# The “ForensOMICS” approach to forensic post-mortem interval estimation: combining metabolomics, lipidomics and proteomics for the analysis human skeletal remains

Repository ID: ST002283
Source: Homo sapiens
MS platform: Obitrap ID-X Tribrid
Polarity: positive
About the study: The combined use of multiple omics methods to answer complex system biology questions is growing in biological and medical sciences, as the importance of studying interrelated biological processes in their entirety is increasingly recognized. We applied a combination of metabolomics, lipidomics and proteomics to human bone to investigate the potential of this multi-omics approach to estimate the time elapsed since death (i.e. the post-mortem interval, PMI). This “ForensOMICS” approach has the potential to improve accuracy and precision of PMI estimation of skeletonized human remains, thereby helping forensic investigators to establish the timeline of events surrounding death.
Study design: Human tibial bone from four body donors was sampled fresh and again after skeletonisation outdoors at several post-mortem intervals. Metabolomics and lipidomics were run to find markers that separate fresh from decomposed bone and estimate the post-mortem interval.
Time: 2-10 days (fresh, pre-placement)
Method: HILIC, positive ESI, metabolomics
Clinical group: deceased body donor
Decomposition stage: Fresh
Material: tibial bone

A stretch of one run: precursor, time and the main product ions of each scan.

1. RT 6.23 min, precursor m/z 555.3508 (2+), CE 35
123.9467 <0.162>
133.0849 <0.595>
138.2157 <0.166>
138.2420 <0.164>
161.3122 <0.188>
173.4540 <0.309>
173.4617 <1.000>
177.1111 <0.437>
191.5100 <0.169>
194.8654 <0.171>
210.9752 <0.181>
237.3781 <0.201>
240.2005 <0.227>
266.7121 <0.225>
278.1408 <0.186>
321.5678 <0.195>
468.2399 <0.213>
877.7269 <0.234>

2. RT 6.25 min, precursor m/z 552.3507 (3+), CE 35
145.1374 <0.195>
155.0983 <0.412>
173.4633 <0.882>
175.8347 <0.196>
176.8645 <0.210>
177.1114 <1.000>
192.8407 <0.201>
196.1445 <0.203>
199.1243 <0.373>
221.1369 <0.437>
237.3909 <0.229>
243.1497 <0.271>
341.6079 <0.233>
355.6015 <0.218>
429.9794 <0.249>
502.6423 <0.283>
535.4554 <0.930>
848.7772 <0.241>

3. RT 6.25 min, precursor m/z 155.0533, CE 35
63.9310 <0.477>
65.9128 <0.448>
133.9885 <0.467>
155.0532 <1.000>

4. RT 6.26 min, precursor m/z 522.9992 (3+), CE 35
133.0852 <1.000>
147.3498 <0.156>
147.3580 <0.155>
147.3680 <0.199>
153.0637 <0.113>
173.4591 <0.159>
177.1111 <0.504>
216.3776 <0.107>
221.1373 <0.295>
228.3893 <0.112>
243.1502 <0.110>
251.6637 <0.156>
309.1888 <0.128>
312.5540 <0.137>
346.8047 <0.109>
362.1127 <0.111>
604.2965 <0.117>
841.4795 <0.131>

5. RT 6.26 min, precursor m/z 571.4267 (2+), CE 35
133.0852 <0.508>
144.5271 <0.066>
145.1436 <0.082>
150.8099 <0.073>
154.1588 <0.069>
163.2729 <0.071>
168.0975 <0.074>
173.4605 <1.000>
177.1114 <0.367>
210.5730 <0.080>
221.1373 <0.202>
251.4877 <0.090>
299.6850 <0.085>
353.2163 <0.134>
411.6730 <0.095>
438.2600 <0.103>
661.3599 <0.108>
735.8837 <0.102>

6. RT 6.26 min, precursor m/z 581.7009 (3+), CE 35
173.4609 <1.000>
177.1115 <0.293>
199.1237 <0.135>
219.9411 <0.102>
220.5748 <0.100>
221.1377 <0.185>
222.1618 <0.121>
282.2771 <0.138>
358.0003 <0.113>
452.9078 <0.100>
502.4642 <0.106>
537.5290 <0.171>
593.1700 <0.110>
801.7128 <0.121>
961.6307 <0.110>
1115.9302 <0.110>
1356.4932 <0.105>
1503.8916 <0.117>

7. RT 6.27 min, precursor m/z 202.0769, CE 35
64.9076 <0.031>
124.0046 <0.031>
124.8321 <0.032>
161.8827 <0.029>
165.9711 <0.031>
191.8620 <0.031>
202.0767 <1.000>

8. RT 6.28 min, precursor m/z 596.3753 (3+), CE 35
172.5285 <0.229>
173.4610 <0.794>
177.1114 <0.910>
183.2026 <0.230>
199.1246 <0.291>
221.1375 <0.483>
224.1230 <0.239>
235.3452 <0.272>
239.6879 <0.255>
305.4295 <0.259>
436.9428 <0.283>
579.4800 <1.000>
821.7128 <0.316>
837.5732 <0.316>
1038.3958 <0.293>
1139.5522 <0.299>
1376.3945 <0.328>

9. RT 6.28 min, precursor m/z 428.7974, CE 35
142.9086 <0.986>
169.2065 <0.755>
183.8459 <0.944>
196.9677 <0.855>
254.3202 <0.933>
257.3206 <0.975>
415.1946 <1.000>
421.8305 <0.888>

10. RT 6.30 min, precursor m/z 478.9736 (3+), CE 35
133.0852 <1.000>
137.9509 <0.250>
147.3334 <0.262>
147.3516 <0.370>
147.3603 <0.479>
147.3697 <0.478>
147.3776 <0.287>
173.4566 <0.318>
173.4640 <0.350>
177.1114 <0.438>
199.1246 <0.269>
221.1373 <0.500>
482.8152 <0.247>
568.6908 <0.267>
576.8616 <0.289>
685.7875 <0.260>
726.9533 <0.247>
850.5027 <0.244>

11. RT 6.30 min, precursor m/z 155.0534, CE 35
67.0271 <0.517>
67.0539 <0.526>
73.0756 <0.828>
85.0720 <0.385>
115.9862 <0.406>
120.8367 <0.437>
155.0532 <1.000>

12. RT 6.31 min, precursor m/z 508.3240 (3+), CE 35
133.0852 <1.000>
147.3434 <0.207>
147.3520 <0.205>
147.3618 <0.233>
147.3711 <0.182>
173.4635 <0.199>
177.1111 <0.436>
199.1252 <0.232>
221.1373 <0.301>
243.1495 <0.146>
266.9651 <0.125>
283.1742 <0.131>
371.2282 <0.142>
491.4296 <0.367>
649.3606 <0.128>
750.1219 <0.143>
784.4834 <0.152>
872.3473 <0.143>

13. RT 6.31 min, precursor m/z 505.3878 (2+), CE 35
133.0852 <1.000>
173.4556 <0.638>
173.4653 <0.676>
177.1115 <0.425>
199.1238 <0.211>
212.7872 <0.147>
221.1373 <0.263>
229.8373 <0.144>
251.5617 <0.179>
301.0498 <0.174>
316.6535 <0.143>
338.8263 <0.190>
339.2905 <0.189>
341.7891 <0.154>
362.2220 <0.293>
547.3210 <0.203>
599.8621 <0.181>
815.4332 <0.178>

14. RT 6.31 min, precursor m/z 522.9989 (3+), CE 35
133.0852 <0.908>
134.9361 <0.082>
140.7283 <0.077>
149.7148 <0.080>
165.8618 <0.087>
166.5234 <0.084>
173.4605 <1.000>
177.1112 <0.470>
199.1245 <0.229>
213.2088 <0.100>
221.1378 <0.278>
265.1638 <0.157>
283.1733 <0.141>
309.1909 <0.130>
359.3950 <0.103>
1428.6122 <0.140>

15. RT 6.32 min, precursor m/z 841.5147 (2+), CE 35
147.3324 <0.477>
147.3403 <0.408>
147.3490 <0.647>
147.3573 <1.000>
147.3662 <0.506>
147.3746 <0.543>
173.4622 <0.808>
177.1111 <0.592>
199.1249 <0.601>
217.5402 <0.419>
221.1368 <0.791>
319.3568 <0.531>
330.9763 <0.463>
422.5096 <0.514>
474.8203 <0.507>
690.0666 <0.537>
740.9271 <0.523>
1182.4928 <0.556>

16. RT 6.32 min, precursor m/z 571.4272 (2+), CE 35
117.0905 <0.148>
133.0852 <0.751>
144.5340 <0.111>
173.4579 <1.000>
173.4670 <0.228>
177.1115 <0.378>
221.1372 <0.175>
305.8745 <0.121>
321.0186 <0.117>
335.9757 <0.116>
338.8904 <0.119>
352.7422 <0.125>
353.2194 <0.142>
390.4437 <0.120>
438.9371 <0.128>
635.3751 <0.150>
663.7610 <0.110>
776.2191 <0.116>

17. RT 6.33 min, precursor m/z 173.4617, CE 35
59.9174 <0.667>
77.9469 <0.600>
114.0908 <1.000>
143.0574 <0.567>
156.8394 <0.642>

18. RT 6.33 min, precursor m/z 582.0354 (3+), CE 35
152.4953 <0.094>
169.1097 <0.092>
173.4590 <1.000>
177.1116 <0.339>
179.0552 <0.099>
190.1187 <0.101>
190.9352 <0.115>
199.1247 <0.108>
211.3397 <0.100>
221.1373 <0.311>
282.2774 <0.153>
299.3040 <0.119>
358.9527 <0.112>
454.3745 <0.105>
489.3779 <0.138>
537.5327 <0.174>
673.6138 <0.112>

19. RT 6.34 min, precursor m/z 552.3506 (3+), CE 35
163.1922 <0.073>
173.4623 <1.000>
177.1111 <0.371>
199.1247 <0.149>
221.1370 <0.190>
227.0059 <0.092>
243.1516 <0.095>
283.1741 <0.142>
290.2354 <0.097>
294.5977 <0.079>
506.6123 <0.102>
513.4050 <0.095>
535.4537 <0.357>
717.6496 <0.106>
963.4656 <0.097>
1424.3665 <0.104>

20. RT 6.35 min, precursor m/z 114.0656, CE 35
79.9562 <0.137>
114.0656 <1.000>

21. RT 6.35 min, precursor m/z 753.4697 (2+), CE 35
133.0851 <1.000>
147.3467 <0.437>
147.3555 <0.660>
147.3636 <0.741>
147.3724 <0.473>
173.4576 <0.626>
173.4649 <0.817>
177.1113 <0.542>
221.6386 <0.384>
338.1688 <0.431>
525.3188 <0.474>
704.8298 <0.385>
705.9612 <0.420>
745.4566 <0.595>
761.6601 <0.382>
767.4468 <0.386>
1187.2765 <0.485>
1389.9767 <0.476>

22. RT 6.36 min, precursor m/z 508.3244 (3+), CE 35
133.0852 <1.000>
140.4945 <0.086>
146.0926 <0.099>
155.0984 <0.124>
173.4619 <0.965>
176.3416 <0.100>
177.1112 <0.458>
183.7026 <0.097>
199.1237 <0.186>
221.1372 <0.281>
265.1638 <0.181>
289.0454 <0.116>
294.4978 <0.112>
309.1901 <0.125>
491.4293 <0.511>
600.5463 <0.125>
679.4095 <0.118>
891.1968 <0.126>

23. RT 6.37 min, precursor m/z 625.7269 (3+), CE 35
155.0984 <0.088>
173.4606 <1.000>
177.1113 <0.105>
206.9634 <0.078>
213.1590 <0.080>
221.1373 <0.127>
243.1503 <0.085>
252.0217 <0.081>
256.7567 <0.082>
265.1088 <0.081>
295.3111 <0.091>
363.1029 <0.082>
613.8773 <0.090>
618.3395 <0.097>
789.4859 <0.095>
809.1731 <0.107>
994.7473 <0.092>
1794.7856 <0.107>

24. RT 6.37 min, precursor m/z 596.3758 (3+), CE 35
161.9694 <0.081>
173.4606 <1.000>
177.1114 <0.362>
211.2805 <0.089>
221.1373 <0.192>
239.9157 <0.083>
243.1508 <0.135>
293.3816 <0.108>
309.1895 <0.110>
352.2519 <0.097>
383.5913 <0.093>
579.4812 <0.198>
1474.4253 <0.125>
1695.0430 <0.115>

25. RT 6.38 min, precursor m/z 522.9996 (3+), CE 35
131.0698 <0.090>
131.1425 <0.086>
133.0852 <0.891>
143.3428 <0.091>
155.0985 <0.134>
165.3566 <0.103>
173.4628 <1.000>
177.1113 <0.533>
199.1246 <0.287>
221.1373 <0.243>
229.6514 <0.158>
283.1737 <0.108>
331.8451 <0.126>
352.5293 <0.108>
353.2151 <0.142>
356.1245 <0.108>
719.9872 <0.141>
972.0976 <0.126>

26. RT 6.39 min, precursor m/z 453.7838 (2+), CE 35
173.4567 <0.749>
173.4656 <0.333>
291.8041 <0.240>
308.8069 <0.491>
318.7909 <1.000>
319.7986 <0.171>
322.7860 <0.213>
336.8017 <0.731>
340.7971 <0.164>
359.8167 <0.206>
363.7894 <0.916>
381.8005 <0.403>
395.3629 <0.192>
408.7864 <0.337>
426.7956 <0.367>
430.7927 <0.354>
471.7927 <0.451>
489.8048 <0.327>

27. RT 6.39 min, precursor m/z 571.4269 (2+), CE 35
117.0904 <0.112>
123.7510 <0.085>
133.0852 <0.723>
134.0880 <0.099>
136.8339 <0.103>
163.9343 <0.106>
173.4629 <1.000>
174.0699 <0.110>
177.1109 <0.299>
178.1148 <0.144>
192.3567 <0.092>
199.1247 <0.156>
221.1370 <0.169>
227.6178 <0.115>
283.1736 <0.122>
323.6568 <0.132>
437.2748 <0.153>
637.7245 <0.145>

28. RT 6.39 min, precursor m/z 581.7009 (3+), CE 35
147.6692 <0.097>
155.0983 <0.120>
173.4611 <1.000>
177.1111 <0.368>
221.1376 <0.291>
222.8533 <0.101>
237.8590 <0.115>
271.3790 <0.120>
282.2779 <0.275>
286.7950 <0.108>
319.7440 <0.125>
320.3006 <0.113>
570.6891 <0.127>
753.9003 <0.133>
1551.1729 <0.142>

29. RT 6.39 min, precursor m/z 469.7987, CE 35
89.0592 <1.000>
90.8817 <0.311>
96.0058 <0.295>
105.0691 <0.338>
133.0851 <0.379>
145.8742 <0.308>
157.1515 <0.320>
294.0859 <0.334>
428.7892 <0.381>

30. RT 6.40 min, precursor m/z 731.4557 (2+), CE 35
131.0692 <0.106>
133.0853 <1.000>
140.7014 <0.097>
143.8245 <0.093>
162.8401 <0.107>
173.4545 <0.207>
173.4637 <0.909>
174.6964 <0.118>
177.1117 <0.386>
196.7684 <0.121>
199.1245 <0.275>
221.1372 <0.294>
253.5357 <0.108>
449.4055 <0.125>
462.5043 <0.116>
723.4440 <0.291>
761.4733 <0.145>
1103.6515 <0.121>

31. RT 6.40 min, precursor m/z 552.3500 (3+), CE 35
138.0306 <0.159>
145.4459 <0.154>
147.3388 <0.253>
147.3469 <0.299>
147.3558 <0.404>
147.3650 <0.325>
147.3729 <0.277>
147.3822 <0.153>
173.4613 <0.407>
177.1113 <1.000>
184.0725 <0.330>
199.1245 <0.349>
221.1372 <0.601>
287.0573 <0.219>
371.0685 <0.232>
489.2613 <0.249>
535.4553 <0.803>
788.4570 <0.225>

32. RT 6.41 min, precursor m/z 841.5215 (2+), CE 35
147.3365 <0.424>
147.3442 <0.693>
147.3533 <0.878>
147.3623 <0.836>
147.3710 <0.643>
147.3789 <0.482>
153.0722 <0.404>
173.4594 <1.000>
175.6196 <0.435>
177.1112 <0.602>
221.1367 <0.730>
235.2027 <0.506>
355.7866 <0.514>
392.6807 <0.445>
398.5108 <0.454>
519.1117 <0.489>
944.8658 <0.560>
1620.5562 <0.642>

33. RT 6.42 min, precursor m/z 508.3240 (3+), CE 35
133.0851 <1.000>
135.3516 <0.082>
140.1074 <0.076>
147.3793 <0.077>
173.4565 <0.320>
173.4655 <0.202>
177.1113 <0.503>
199.1243 <0.158>
212.8328 <0.103>
221.1378 <0.215>
257.2871 <0.088>
400.0087 <0.105>
410.4380 <0.104>
463.3995 <0.141>
491.4291 <0.326>
679.4169 <0.132>
1408.2421 <0.111>
1430.7809 <0.127>

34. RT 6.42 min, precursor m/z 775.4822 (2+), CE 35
133.0852 <1.000>
147.3445 <0.142>
147.3535 <0.191>
147.3628 <0.186>
147.3724 <0.131>
147.3814 <0.120>
173.4621 <0.269>
177.1114 <0.399>
199.1243 <0.197>
221.1373 <0.206>
222.4062 <0.134>
229.5498 <0.141>
355.0706 <0.136>
356.5522 <0.136>
400.5349 <0.140>
470.4249 <0.142>
563.2024 <0.129>
740.4647 <0.162>

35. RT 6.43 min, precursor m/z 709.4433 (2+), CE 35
125.2585 <0.060>
133.0852 <0.888>
142.9858 <0.067>
152.7633 <0.076>
173.4624 <1.000>
177.1115 <0.376>
214.8252 <0.088>
221.1375 <0.277>
265.1633 <0.102>
273.1375 <0.105>
298.5865 <0.087>
369.1572 <0.092>
496.2669 <0.248>
664.4536 <0.250>
851.9961 <0.093>
916.5673 <0.122>
1224.3043 <0.115>

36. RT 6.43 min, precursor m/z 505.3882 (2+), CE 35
133.0852 <0.954>
136.9510 <0.144>
140.1895 <0.128>
149.8625 <0.124>
165.2282 <0.151>
173.4576 <1.000>
173.4665 <0.293>
177.1113 <0.324>
207.4650 <0.157>
221.1374 <0.226>
226.7484 <0.143>
254.1637 <0.140>
277.3978 <0.195>
362.2220 <0.285>
432.1394 <0.179>
547.3277 <0.220>
678.0048 <0.152>
960.8493 <0.172>

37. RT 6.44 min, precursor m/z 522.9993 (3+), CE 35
133.0852 <0.826>
173.4610 <1.000>
177.1114 <0.500>
199.1249 <0.278>
200.9794 <0.090>
221.1372 <0.312>
243.1504 <0.104>
265.1647 <0.107>
476.6373 <0.091>
476.6826 <0.092>
540.3923 <0.090>
653.0163 <0.094>
811.7244 <0.103>
857.4928 <0.106>
954.5873 <0.102>
1022.6795 <0.109>
1182.1624 <0.101>
1461.7733 <0.108>

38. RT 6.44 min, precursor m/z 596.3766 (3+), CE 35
152.6431 <0.086>
155.0985 <0.112>
173.4617 <1.000>
177.1114 <0.340>
199.1250 <0.092>
210.7574 <0.101>
221.1377 <0.250>
243.1506 <0.093>
250.1525 <0.097>
260.1817 <0.095>
313.3703 <0.082>
460.4723 <0.095>
472.2458 <0.103>
489.4626 <0.094>
579.4814 <0.186>
742.1746 <0.097>
1252.5464 <0.122>
1522.0264 <0.109>

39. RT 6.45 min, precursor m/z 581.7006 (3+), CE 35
173.4572 <1.000>
173.4666 <0.388>
177.1111 <0.694>
192.4493 <0.128>
199.1244 <0.141>
221.1375 <0.471>
229.6510 <0.182>
243.1508 <0.227>
282.2793 <0.236>
402.0609 <0.134>
460.4703 <0.140>
506.1060 <0.140>
537.5353 <0.341>
872.5386 <0.230>
1075.3490 <0.171>
1290.9231 <0.162>
1300.9537 <0.202>
1336.8739 <0.172>

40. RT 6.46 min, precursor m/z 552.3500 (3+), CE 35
173.4578 <1.000>
173.4669 <0.198>
177.1112 <0.651>
184.0725 <0.133>
199.1241 <0.229>
221.1373 <0.549>
229.6516 <0.114>
243.1500 <0.188>
305.9175 <0.114>
436.5617 <0.120>
535.4559 <0.310>
620.9154 <0.122>
656.9016 <0.128>
872.5403 <0.143>
1170.2445 <0.128>
1378.4656 <0.128>
1482.7542 <0.117>
1621.2329 <0.136>

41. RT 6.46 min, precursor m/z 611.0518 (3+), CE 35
151.7104 <0.118>
160.1216 <0.114>
160.8054 <0.125>
162.2945 <0.122>
172.0750 <0.111>
173.4548 <0.317>
173.4639 <1.000>
177.1112 <0.510>
202.8358 <0.136>
216.1277 <0.149>
221.1373 <0.436>
223.1636 <0.143>
235.8875 <0.137>
243.1494 <0.212>
265.4561 <0.156>
566.5679 <0.138>
596.5948 <0.160>
753.8556 <0.147>

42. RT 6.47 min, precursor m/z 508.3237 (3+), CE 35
133.0851 <1.000>
173.4550 <0.362>
173.4643 <0.736>
177.1113 <0.392>
199.1246 <0.218>
199.2453 <0.125>
221.1370 <0.357>
234.2721 <0.115>
239.1483 <0.146>
243.1500 <0.116>
252.2381 <0.115>
269.8827 <0.115>
491.4293 <0.392>
652.5508 <0.117>
702.5815 <0.133>
948.2485 <0.152>
1090.4691 <0.165>
1324.8070 <0.147>

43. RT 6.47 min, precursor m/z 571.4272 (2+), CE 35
133.0850 <0.258>
173.4590 <1.000>
177.1112 <0.149>
199.1241 <0.101>
221.1377 <0.066>
228.8783 <0.066>
285.1609 <0.080>
305.6906 <0.074>
453.0785 <0.077>
544.6326 <0.073>
544.6916 <0.079>
612.3246 <0.081>
718.1664 <0.081>
724.4461 <0.070>
785.4832 <0.104>
856.6849 <0.080>
912.7322 <0.074>
964.1934 <0.078>

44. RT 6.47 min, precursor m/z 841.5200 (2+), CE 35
147.3400 <0.495>
147.3487 <0.858>
147.3567 <1.000>
147.3663 <0.770>
147.3746 <0.795>
173.4592 <0.885>
177.1114 <0.981>
177.6780 <0.550>
177.8992 <0.434>
182.4186 <0.637>
213.2257 <0.459>
221.1371 <0.584>
385.4636 <0.544>
489.3344 <0.464>
623.7570 <0.542>
658.7693 <0.515>
841.5175 <0.609>
952.6727 <0.640>

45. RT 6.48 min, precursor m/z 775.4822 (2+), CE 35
133.0852 <1.000>
146.2222 <0.117>
166.4579 <0.123>
173.4547 <0.266>
173.4638 <0.924>
174.3117 <0.126>
177.1113 <0.365>
201.5382 <0.142>
220.7681 <0.130>
221.1370 <0.213>
243.1506 <0.215>
254.5944 <0.122>
291.8274 <0.154>
360.4780 <0.133>
387.3268 <0.140>
767.4746 <0.187>
881.5510 <0.144>
1375.0979 <0.189>

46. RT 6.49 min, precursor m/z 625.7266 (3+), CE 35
160.0509 <0.078>
161.8147 <0.088>
173.4614 <1.000>
177.1113 <0.232>
180.9373 <0.081>
187.0178 <0.085>
201.9160 <0.113>
221.1378 <0.150>
245.6510 <0.092>
410.0696 <0.104>
702.0545 <0.093>
744.5008 <0.094>
896.5350 <0.097>
1087.4319 <0.112>
1372.1484 <0.115>

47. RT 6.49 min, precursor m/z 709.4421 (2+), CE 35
133.0852 <0.896>
163.9650 <0.107>
173.4597 <1.000>
173.8598 <0.093>
177.1113 <0.477>
194.1542 <0.119>
199.1240 <0.119>
221.1372 <0.330>
225.5980 <0.094>
225.6825 <0.113>
423.4428 <0.113>
496.2676 <0.307>
552.3314 <0.129>
565.6917 <0.111>
664.4550 <0.276>
989.3495 <0.124>

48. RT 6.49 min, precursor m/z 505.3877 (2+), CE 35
131.6555 <0.128>
133.0852 <1.000>
144.5123 <0.136>
147.3443 <0.235>
147.3546 <0.258>
147.3639 <0.296>
147.3740 <0.227>
147.3817 <0.195>
173.4573 <0.209>
173.4642 <0.302>
177.1113 <0.566>
221.1374 <0.391>
247.6118 <0.197>
265.1625 <0.170>
362.2209 <0.349>
430.7889 <0.220>
503.3041 <0.253>
761.3378 <0.212>

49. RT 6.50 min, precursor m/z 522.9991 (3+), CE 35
133.0852 <1.000>
173.4573 <0.725>
173.4663 <0.251>
177.1111 <0.448>
199.1245 <0.225>
221.1371 <0.440>
243.1505 <0.174>
265.1643 <0.139>
283.1740 <0.120>
331.2473 <0.119>
382.3012 <0.130>
512.9142 <0.110>
696.4377 <0.108>
739.1773 <0.120>
943.8391 <0.106>
1228.2854 <0.142>
1423.6866 <0.124>
1501.9993 <0.119>

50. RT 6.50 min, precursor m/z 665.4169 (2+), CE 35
133.0852 <1.000>
173.4617 <0.714>
177.1113 <0.499>
199.1246 <0.160>
221.1375 <0.192>
225.6396 <0.075>
262.2315 <0.077>
309.1887 <0.148>
344.2755 <0.077>
416.5912 <0.074>
526.4609 <0.079>
533.0135 <0.097>
552.5067 <0.083>
840.7348 <0.080>
859.8217 <0.086>
916.3395 <0.083>
1004.6119 <0.090>
1249.6567 <0.081>

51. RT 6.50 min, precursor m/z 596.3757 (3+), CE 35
173.4561 <1.000>
173.4657 <0.878>
177.1111 <0.853>
199.1247 <0.434>
213.4248 <0.241>
221.1368 <0.323>
265.1637 <0.283>
327.1994 <0.276>
397.2981 <0.263>
562.2844 <0.261>
579.4812 <0.634>
668.7656 <0.233>
781.5669 <0.233>
872.3170 <0.293>
1233.1708 <0.258>
1329.1163 <0.245>
1594.2482 <0.313>
1780.6711 <0.297>

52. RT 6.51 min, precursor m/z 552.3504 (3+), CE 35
152.2575 <0.099>
155.0986 <0.116>
160.9567 <0.100>
173.4543 <0.208>
173.4633 <1.000>
177.1112 <0.703>
184.0722 <0.147>
197.8143 <0.090>
199.1239 <0.163>
207.8113 <0.092>
221.1375 <0.324>
243.1500 <0.133>
286.5348 <0.101>
390.8629 <0.099>
443.4244 <0.123>
450.1585 <0.117>
535.4554 <0.369>
1474.5177 <0.116>

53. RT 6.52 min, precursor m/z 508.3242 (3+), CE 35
133.0852 <1.000>
163.6370 <0.122>
173.4552 <0.449>
173.4647 <0.722>
177.1113 <0.519>
183.4342 <0.126>
221.1374 <0.271>
233.7606 <0.118>
243.1504 <0.150>
272.6371 <0.113>
283.1734 <0.119>
313.2325 <0.115>
371.2286 <0.139>
491.4291 <0.474>
740.4623 <0.149>
767.4610 <0.126>
812.7775 <0.112>
1162.2461 <0.147>

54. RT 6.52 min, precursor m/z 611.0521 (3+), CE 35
173.4548 <0.418>
173.4641 <1.000>
177.1114 <0.394>
199.1251 <0.134>
221.1372 <0.221>
273.5498 <0.121>
306.9174 <0.142>
330.8499 <0.123>
393.7288 <0.140>
442.7375 <0.152>
566.5693 <0.135>
570.7097 <0.192>
639.5043 <0.133>
722.1098 <0.148>
776.7917 <0.139>
938.6453 <0.136>
1475.6705 <0.165>
1782.1189 <0.162>

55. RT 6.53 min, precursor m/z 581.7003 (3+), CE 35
157.3697 <0.082>
173.4603 <1.000>
175.0955 <0.085>
177.1115 <0.421>
199.1246 <0.267>
221.1375 <0.258>
222.8354 <0.082>
226.8075 <0.083>
229.6502 <0.085>
243.1500 <0.114>
282.2782 <0.224>
300.0837 <0.101>
309.1900 <0.105>
344.5731 <0.086>
393.5308 <0.083>
393.8446 <0.091>
537.5325 <0.154>
559.5361 <0.107>

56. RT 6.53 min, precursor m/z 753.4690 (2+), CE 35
133.0851 <1.000>
163.6338 <0.107>
173.4550 <0.492>
173.4645 <0.943>
177.1112 <0.221>
192.2475 <0.114>
212.5086 <0.115>
219.4910 <0.102>
221.1372 <0.157>
272.4318 <0.109>
334.4859 <0.120>
403.8516 <0.115>
413.6087 <0.118>
425.5748 <0.113>
669.0452 <0.115>
786.4833 <0.134>
1048.6342 <0.125>
1406.1635 <0.118>

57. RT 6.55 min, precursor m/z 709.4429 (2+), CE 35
133.0852 <1.000>
147.3485 <0.199>
147.3577 <0.261>
147.3669 <0.209>
173.4554 <0.141>
173.4626 <0.221>
177.1113 <0.369>
199.1244 <0.207>
221.1373 <0.166>
271.7594 <0.131>
354.8472 <0.140>
394.3564 <0.140>
496.2660 <0.250>
608.3916 <0.222>
664.4546 <0.444>
785.4741 <0.137>
906.3326 <0.141>
921.3839 <0.135>

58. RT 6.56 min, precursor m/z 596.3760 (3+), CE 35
155.0983 <0.106>
157.3467 <0.101>
173.4534 <0.126>
173.4626 <1.000>
177.1114 <0.427>
199.1243 <0.125>
215.0202 <0.090>
219.2888 <0.094>
221.1375 <0.317>
297.1464 <0.100>
353.2173 <0.099>
354.0780 <0.095>
450.1987 <0.098>
579.4788 <0.234>
709.0948 <0.110>
848.5995 <0.107>
1128.8649 <0.124>
1366.0381 <0.117>

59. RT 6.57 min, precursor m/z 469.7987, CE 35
67.0526 <0.499>
87.0437 <0.639>
89.0591 <1.000>
133.0848 <0.544>
177.1109 <0.673>
201.8467 <0.534>
275.8743 <0.677>
313.0804 <0.592>
358.9984 <0.576>

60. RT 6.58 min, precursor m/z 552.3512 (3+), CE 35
173.4612 <1.000>
177.1114 <0.537>
184.0724 <0.162>
199.1241 <0.314>
221.1373 <0.339>
243.1505 <0.207>
323.2578 <0.126>
347.4583 <0.111>
393.8635 <0.108>
462.0605 <0.106>
486.0586 <0.122>
504.8600 <0.118>
535.4548 <0.300>
679.4021 <0.114>
795.6619 <0.113>
971.2938 <0.120>
1356.3801 <0.109>
1590.9161 <0.127>
